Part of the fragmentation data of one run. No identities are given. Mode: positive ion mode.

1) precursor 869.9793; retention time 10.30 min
782.5656	100
184.0732	62
597.4902	31
575.4974	26
782.5422	24
599.5180	18
795.8497	15
287.2371	9
571.4675	9
217.1994	5
811.6064	5
577.5178	4
551.5043	4

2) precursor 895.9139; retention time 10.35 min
860.7670	100
563.5001	85
561.4839	64
601.5129	63
587.4999	55
575.5016	52
589.5160	14
843.7369	9
551.5010	8
573.4843	7
623.5051	5
577.5186	4

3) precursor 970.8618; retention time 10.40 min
970.8676	100
886.7824	54
589.5171	33
88.1130	16
587.5027	16
601.5184	15
599.4996	14
869.7545	7
613.5180	3
575.5012	3
89.1159	3
868.8422	2
591.5350	2
863.5539	2

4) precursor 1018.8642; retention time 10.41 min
1008.8924	100
1018.8714	57
970.8712	12
88.1129	7
1008.7984	4
1008.7629	3
970.7163	3

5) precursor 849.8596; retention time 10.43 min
576.5042	100
575.5018	55
552.5052	41
550.4905	34
578.5201	31
551.5022	23
549.4868	19
577.5168	15
604.5358	6
832.7442	4

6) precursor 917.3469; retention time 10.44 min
917.3408	100
612.8831	87
613.8904	62
601.5157	10
611.8781	10
603.5308	7
614.8946	6

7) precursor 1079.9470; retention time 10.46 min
1079.9423	100
184.0725	14
994.8741	12
795.6692	2
976.8311	2
797.6878	1

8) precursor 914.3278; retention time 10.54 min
914.3283	100
610.8724	29
609.8660	25
611.8789	20
612.8848	11
369.3518	7
613.8903	4
608.8593	2
592.5361	2
615.5311	1
617.5490	1
601.5190	1

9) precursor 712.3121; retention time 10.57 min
381.3515	100
702.6193	33
311.2755	5
297.2555	5
257.2259	4
283.2413	3
685.6032	3

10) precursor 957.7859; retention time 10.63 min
957.7855	100
952.8286	53
653.5483	25
603.5332	20
935.8068	13
577.5187	10
679.5642	5
631.5650	4
655.5647	4
651.5307	3
629.5468	2
625.5164	2
339.2866	2
601.5170	2

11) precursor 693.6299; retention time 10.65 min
371.3585	100
370.3550	91
693.6258	49
372.3616	39
369.3508	27
673.5891	4

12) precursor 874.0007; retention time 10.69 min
575.5011	100
601.5157	72
577.5184	68
576.5015	61
786.5959	46
600.5026	44
856.7442	21
599.5056	16
602.5177	15
574.4869	15
603.5398	8
857.7504	7
339.2935	6
184.0744	5

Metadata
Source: Mus musculus
Study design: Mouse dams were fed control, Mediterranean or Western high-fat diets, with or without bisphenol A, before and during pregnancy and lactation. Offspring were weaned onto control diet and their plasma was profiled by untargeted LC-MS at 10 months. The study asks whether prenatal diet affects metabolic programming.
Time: 10 months
Treatment: maternal Western high-fat diet, no BPA
Material: plasma
Dataset: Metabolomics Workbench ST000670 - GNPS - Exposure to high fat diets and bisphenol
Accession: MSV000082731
